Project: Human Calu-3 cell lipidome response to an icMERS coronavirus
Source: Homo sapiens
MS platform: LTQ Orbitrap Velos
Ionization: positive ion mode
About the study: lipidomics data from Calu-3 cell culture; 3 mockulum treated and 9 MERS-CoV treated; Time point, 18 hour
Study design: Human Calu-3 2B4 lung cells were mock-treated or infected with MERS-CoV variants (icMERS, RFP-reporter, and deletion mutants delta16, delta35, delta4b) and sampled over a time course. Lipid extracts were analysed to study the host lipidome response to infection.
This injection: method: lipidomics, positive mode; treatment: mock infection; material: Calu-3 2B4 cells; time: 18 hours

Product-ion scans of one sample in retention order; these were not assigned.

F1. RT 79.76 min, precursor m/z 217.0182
109.066 [5]
129.899 [5]
155.070 [100]
157.061 [72]
158.005 [6]
158.916 [16]
173.106 [62]
175.188 [13]
183.093 [5]
188.156 [5]
189.219 [10]
199.163 [75]
200.103 [5]

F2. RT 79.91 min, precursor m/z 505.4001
219.126 [6]
221.169 [4]
319.309 [6]
349.288 [4]
403.483 [7]
405.086 [5]
417.411 [9]
420.187 [8]
423.210 [6]
429.365 [5]
445.042 [37]
446.253 [6]
447.410 [28]
462.395 [5]
469.461 [12]
487.443 [100]
488.405 [25]
496.374 [8]
497.250 [23]

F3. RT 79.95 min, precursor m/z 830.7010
184.003 [100]
689.824 [17]
771.600 [9]
787.728 [7]
812.988 [14]

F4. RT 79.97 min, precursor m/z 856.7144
183.955 [100]
573.409 [4]
592.536 [5]
599.625 [5]
600.608 [10]
715.806 [5]
756.259 [6]
769.626 [4]
796.744 [17]
797.771 [58]
798.681 [8]
838.883 [12]
839.772 [5]

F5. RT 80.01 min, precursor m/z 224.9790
109.129 [4]
111.063 [5]
123.043 [10]
124.077 [6]
125.091 [10]
151.080 [11]
164.073 [5]
165.081 [17]
167.155 [11]
168.114 [8]
179.102 [29]
182.184 [6]
183.134 [12]
183.944 [13]
189.216 [8]
197.189 [10]
206.063 [7]
207.131 [100]
208.131 [10]
209.038 [6]

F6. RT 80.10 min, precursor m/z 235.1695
113.074 [7]
138.091 [5]
175.047 [11]
177.081 [12]
179.131 [19]
191.180 [5]
192.937 [100]
193.912 [7]
199.250 [5]
207.200 [11]
217.110 [27]
218.068 [10]

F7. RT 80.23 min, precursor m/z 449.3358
85.016 [15]
85.985 [9]
123.147 [5]
141.075 [50]
142.169 [37]
143.110 [7]
179.018 [7]
221.258 [8]
268.092 [6]
289.149 [18]
290.263 [39]
291.169 [44]
307.239 [9]
308.245 [26]
309.192 [24]
321.173 [6]
323.195 [5]
333.377 [7]
347.255 [8]
363.372 [6]
364.105 [5]
365.219 [17]
375.272 [11]
385.339 [6]
389.303 [39]
390.278 [16]
391.128 [57]
392.232 [6]
405.414 [4]
407.345 [13]
413.374 [11]
431.362 [100]
432.372 [35]
433.347 [14]
440.399 [15]
441.101 [5]

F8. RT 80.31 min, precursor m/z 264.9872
221.993 [6]
222.977 [100]
223.978 [76]
224.979 [26]
247.242 [8]
264.987 [83]

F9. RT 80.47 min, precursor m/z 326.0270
196.163 [6]
238.121 [6]
251.022 [4]
264.030 [4]
265.193 [4]
265.958 [100]
266.931 [37]
268.009 [6]
283.029 [5]
290.273 [7]
307.242 [6]
308.205 [36]
309.220 [12]

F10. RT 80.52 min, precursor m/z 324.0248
151.983 [7]
180.029 [7]
222.175 [7]
223.113 [7]
251.246 [12]
262.289 [4]
264.088 [69]
265.008 [100]
266.135 [24]
267.124 [5]
277.165 [9]
279.230 [7]
281.141 [6]
288.271 [11]
292.108 [8]
305.285 [19]
306.171 [63]
307.293 [28]

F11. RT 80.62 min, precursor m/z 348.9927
104.992 [52]
147.068 [37]
188.983 [42]
288.983 [100]

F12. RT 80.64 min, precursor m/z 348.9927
81.079 [5]
97.042 [5]
123.037 [4]
195.149 [7]
213.103 [5]
233.197 [6]
237.178 [4]
243.200 [16]
267.044 [11]
278.143 [4]
288.347 [9]
289.215 [34]
290.175 [8]
291.230 [15]
303.278 [12]
305.379 [9]
307.067 [8]
331.339 [100]
332.294 [15]

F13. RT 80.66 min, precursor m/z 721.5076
183.969 [86]
391.097 [10]
397.330 [22]
441.340 [11]
471.678 [16]
501.261 [14]
505.563 [11]
549.531 [10]
551.614 [13]
575.535 [11]
580.657 [17]
589.418 [19]
591.452 [14]
597.714 [38]
598.700 [12]
605.326 [12]
615.442 [14]
619.601 [13]
630.068 [20]
635.222 [17]
636.319 [18]
637.217 [35]
639.353 [36]
641.042 [20]
645.781 [10]
658.631 [17]
661.449 [74]
662.418 [13]
663.319 [43]
678.374 [10]
679.541 [33]
685.978 [28]
702.978 [43]
703.673 [100]
704.674 [29]
705.470 [16]

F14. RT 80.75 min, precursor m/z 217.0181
59.006 [19]
72.094 [5]
81.920 [7]
95.102 [6]
116.957 [10]
129.038 [26]
129.948 [5]
145.039 [10]
155.095 [55]
157.064 [88]
157.952 [30]
160.188 [10]
161.118 [5]
170.112 [11]
173.044 [100]
175.054 [20]
189.157 [21]
199.052 [86]
200.076 [12]

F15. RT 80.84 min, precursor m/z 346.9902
95.057 [5]
189.019 [7]
191.235 [9]
207.012 [13]
209.080 [4]
219.149 [4]
223.123 [7]
229.144 [4]
231.111 [14]
237.170 [5]
239.089 [5]
241.260 [11]
259.164 [7]
262.105 [13]
263.194 [12]
264.991 [6]
283.233 [12]
287.135 [11]
290.286 [7]
304.360 [7]
305.162 [15]
312.246 [7]
329.342 [100]
330.288 [22]
345.272 [14]

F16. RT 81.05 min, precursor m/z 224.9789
111.062 [6]
151.055 [6]
161.117 [6]
165.023 [10]
167.065 [10]
168.121 [8]
179.014 [25]
182.143 [6]
183.034 [18]
184.019 [9]
189.142 [18]
197.181 [7]
206.242 [4]
207.078 [100]
208.182 [20]

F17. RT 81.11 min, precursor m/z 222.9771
109.112 [6]
123.052 [7]
126.985 [6]
135.072 [12]
149.087 [11]
162.992 [39]
165.073 [9]
166.047 [13]
177.071 [10]
178.048 [9]
179.049 [6]
180.181 [4]
181.038 [10]
181.950 [35]
185.808 [5]
187.134 [10]
195.120 [8]
205.055 [100]
205.972 [7]
206.970 [12]

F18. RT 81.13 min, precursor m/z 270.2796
85.987 [2]
105.004 [6]
108.080 [2]
122.079 [2]
136.026 [5]
137.087 [4]
144.091 [3]
153.981 [3]
155.053 [8]
158.061 [3]
163.148 [2]
180.838 [2]
183.060 [3]
184.193 [4]
184.951 [4]
185.909 [5]
186.898 [2]
187.984 [7]
189.175 [3]
196.069 [5]
197.198 [4]
205.075 [3]
210.138 [9]
211.193 [8]
212.201 [5]
213.098 [3]
217.253 [3]
224.259 [5]
225.223 [8]
227.112 [3]
234.269 [6]
235.293 [5]
252.244 [42]
253.119 [31]
254.259 [4]
270.279 [100]

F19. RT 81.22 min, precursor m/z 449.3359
137.084 [5]
141.065 [41]
142.117 [20]
179.035 [5]
195.087 [5]
289.283 [14]
290.238 [43]
291.110 [35]
307.373 [4]
308.272 [12]
309.218 [10]
335.328 [6]
337.248 [5]
348.187 [5]
361.430 [5]
389.327 [29]
390.294 [14]
391.240 [17]
392.136 [8]
403.381 [7]
408.025 [4]
413.378 [14]
418.701 [6]
431.340 [100]
432.276 [18]
432.921 [9]
440.727 [5]

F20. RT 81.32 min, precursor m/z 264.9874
221.993 [5]
222.977 [100]
223.978 [79]
224.979 [26]
247.242 [9]
264.987 [81]

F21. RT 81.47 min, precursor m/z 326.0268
223.979 [4]
224.979 [51]
266.006 [38]
266.990 [100]

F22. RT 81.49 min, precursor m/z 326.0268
200.079 [4]
233.117 [4]
251.125 [5]
254.237 [4]
265.985 [100]
266.991 [51]
268.194 [6]
290.294 [6]
307.359 [6]
308.343 [42]
309.376 [19]
318.264 [4]

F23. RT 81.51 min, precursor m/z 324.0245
222.977 [42]
264.003 [39]
264.988 [100]
265.990 [4]

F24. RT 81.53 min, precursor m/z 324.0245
109.058 [4]
165.150 [5]
208.117 [4]
209.005 [6]
210.140 [7]
215.052 [4]
223.273 [4]
238.300 [6]
239.299 [7]
251.068 [6]
264.082 [90]
264.938 [100]
266.047 [18]
267.259 [5]
278.254 [7]
282.240 [5]
283.121 [5]
288.243 [8]
289.213 [11]
296.104 [14]
305.216 [18]
306.128 [73]
307.182 [14]

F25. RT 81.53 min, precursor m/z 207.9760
94.025 [1]
111.135 [1]
116.053 [1]
147.816 [1]
148.111 [1]
151.123 [2]
166.087 [3]
173.159 [1]
190.123 [2]
190.160 [1]
207.976 [100]

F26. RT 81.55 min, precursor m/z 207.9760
116.043 [17]
135.952 [20]
145.018 [11]
148.134 [19]
149.001 [20]
150.083 [26]
151.062 [11]
164.915 [34]
166.051 [72]
166.904 [41]
179.146 [16]
180.126 [41]
190.008 [50]
191.079 [100]
192.000 [6]
193.098 [5]

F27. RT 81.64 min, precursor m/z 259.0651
99.019 [9]
100.015 [5]
117.031 [6]
131.002 [4]
136.946 [5]
143.100 [7]
149.190 [11]
151.090 [6]
153.011 [10]
155.103 [8]
156.913 [6]
160.983 [12]
175.107 [28]
177.144 [24]
186.955 [11]
189.229 [28]
195.161 [10]
196.070 [7]
199.079 [33]
200.220 [5]
202.207 [27]
203.177 [21]
213.109 [25]
217.132 [100]
223.006 [20]
224.200 [10]
227.170 [11]
231.225 [27]
241.223 [96]
242.163 [82]

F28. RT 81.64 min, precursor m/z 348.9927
104.993 [57]
109.060 [54]
134.866 [52]
203.189 [58]
286.055 [49]
288.983 [100]

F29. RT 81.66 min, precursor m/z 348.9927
87.095 [5]
113.037 [8]
167.097 [7]
177.111 [6]
189.182 [8]
193.101 [8]
195.167 [9]
207.125 [5]
210.952 [8]
221.227 [11]
222.951 [11]
233.272 [6]
238.162 [9]
245.225 [8]
247.139 [10]
249.315 [14]
261.286 [9]
267.118 [9]
277.203 [6]
285.255 [9]
287.221 [7]
288.208 [8]
289.230 [32]
291.153 [57]
303.232 [19]
305.296 [9]
307.258 [20]
308.043 [10]
313.384 [19]
315.155 [5]
321.298 [7]
322.233 [5]
331.308 [100]
332.280 [28]
333.145 [6]
340.866 [13]

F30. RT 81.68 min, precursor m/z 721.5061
183.946 [100]
185.009 [18]
261.082 [10]
393.412 [16]
397.423 [13]
425.170 [8]
435.264 [11]
451.371 [15]
469.184 [10]
488.475 [15]
495.402 [13]
527.358 [10]
537.510 [14]
549.451 [12]
555.641 [16]
597.624 [25]
598.549 [9]
623.537 [10]
633.642 [12]
636.372 [25]
659.453 [9]
660.635 [9]
661.679 [52]
662.445 [9]
663.528 [20]
664.527 [9]
675.505 [14]
679.095 [35]
685.890 [9]
689.662 [15]
694.726 [15]
702.956 [21]
703.810 [69]
704.653 [31]
705.489 [16]
712.399 [10]

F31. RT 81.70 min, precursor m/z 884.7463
183.973 [100]
383.286 [8]
385.438 [5]
416.427 [5]
478.365 [6]
504.519 [14]
514.566 [6]
519.507 [6]
528.246 [5]
546.638 [7]
569.632 [6]
599.515 [16]
600.717 [14]
601.585 [28]
602.689 [17]
611.616 [8]
622.783 [5]
627.487 [7]
628.634 [18]
664.944 [7]
683.937 [7]
701.918 [7]
746.630 [8]
770.030 [13]
797.628 [23]
798.714 [9]
799.752 [17]
824.755 [66]
825.731 [38]
826.849 [22]
827.646 [7]
838.883 [5]
839.573 [8]
866.859 [50]
867.563 [21]
875.693 [10]

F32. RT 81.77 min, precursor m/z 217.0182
59.071 [15]
111.013 [15]
115.143 [12]
128.873 [6]
129.971 [6]
146.973 [8]
155.000 [58]
157.133 [52]
157.976 [13]
159.020 [11]
173.014 [72]
175.134 [8]
180.947 [4]
182.088 [7]
182.975 [4]
199.093 [100]
200.140 [8]
213.020 [5]

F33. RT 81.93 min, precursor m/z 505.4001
227.228 [6]
267.316 [4]
279.241 [4]
287.274 [7]
291.180 [4]
342.906 [4]
373.278 [5]
407.201 [4]
417.414 [8]
421.276 [8]
423.144 [12]
433.269 [5]
443.503 [6]
444.824 [5]
445.451 [17]
447.265 [21]
449.719 [4]
459.531 [7]
464.302 [6]
469.549 [6]
487.556 [100]
488.553 [37]
496.933 [52]
497.561 [19]

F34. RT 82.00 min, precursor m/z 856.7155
183.952 [100]
572.906 [5]
574.643 [5]
599.539 [15]
600.487 [14]
673.797 [4]
769.592 [6]
771.699 [12]
796.623 [23]
797.674 [68]
798.677 [9]
838.821 [15]

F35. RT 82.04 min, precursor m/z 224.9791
123.080 [6]
151.148 [10]
165.014 [9]
166.927 [4]
179.174 [16]
181.124 [5]
183.149 [10]
184.008 [8]
189.224 [6]
197.188 [15]
207.197 [100]
208.185 [13]

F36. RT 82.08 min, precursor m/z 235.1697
145.025 [5]
149.168 [4]
151.043 [4]
175.074 [11]
176.064 [4]
179.135 [11]
192.957 [100]
193.902 [7]
207.108 [4]
217.212 [53]
218.139 [12]

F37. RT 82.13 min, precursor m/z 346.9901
97.068 [5]
151.188 [6]
175.018 [9]
186.957 [8]
203.215 [4]
205.155 [5]
209.205 [4]
258.120 [4]
259.167 [14]
262.228 [6]
263.076 [5]
264.849 [7]
281.162 [7]
285.282 [5]
286.105 [4]
287.142 [5]
288.173 [5]
289.191 [7]
301.209 [5]
303.009 [9]
305.182 [6]
319.244 [8]
329.305 [100]
330.210 [10]

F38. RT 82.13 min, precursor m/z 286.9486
104.992 [100]
177.068 [24]

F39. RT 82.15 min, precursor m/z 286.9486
104.956 [100]
111.082 [6]
163.152 [7]
177.203 [21]
185.194 [6]
204.978 [31]
224.259 [6]
226.233 [9]
227.076 [33]
228.140 [11]
229.080 [17]
231.256 [6]
239.303 [7]
241.214 [4]
245.203 [31]
269.247 [48]
270.198 [21]

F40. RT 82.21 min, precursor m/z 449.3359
85.060 [8]
98.993 [8]
141.086 [33]
142.046 [21]
143.029 [5]
149.005 [5]
179.048 [7]
263.081 [7]
267.060 [5]
277.309 [9]
285.297 [5]
289.062 [19]
290.244 [40]
291.201 [43]
307.316 [6]
309.283 [18]
335.217 [12]
343.932 [6]
347.360 [7]
361.310 [8]
365.068 [8]
367.116 [8]
375.346 [14]
385.374 [5]
389.267 [28]
390.236 [13]
391.265 [38]
392.116 [11]
403.447 [6]
406.398 [6]
413.379 [12]
414.403 [5]
431.366 [100]
432.107 [25]
433.132 [13]
440.715 [6]
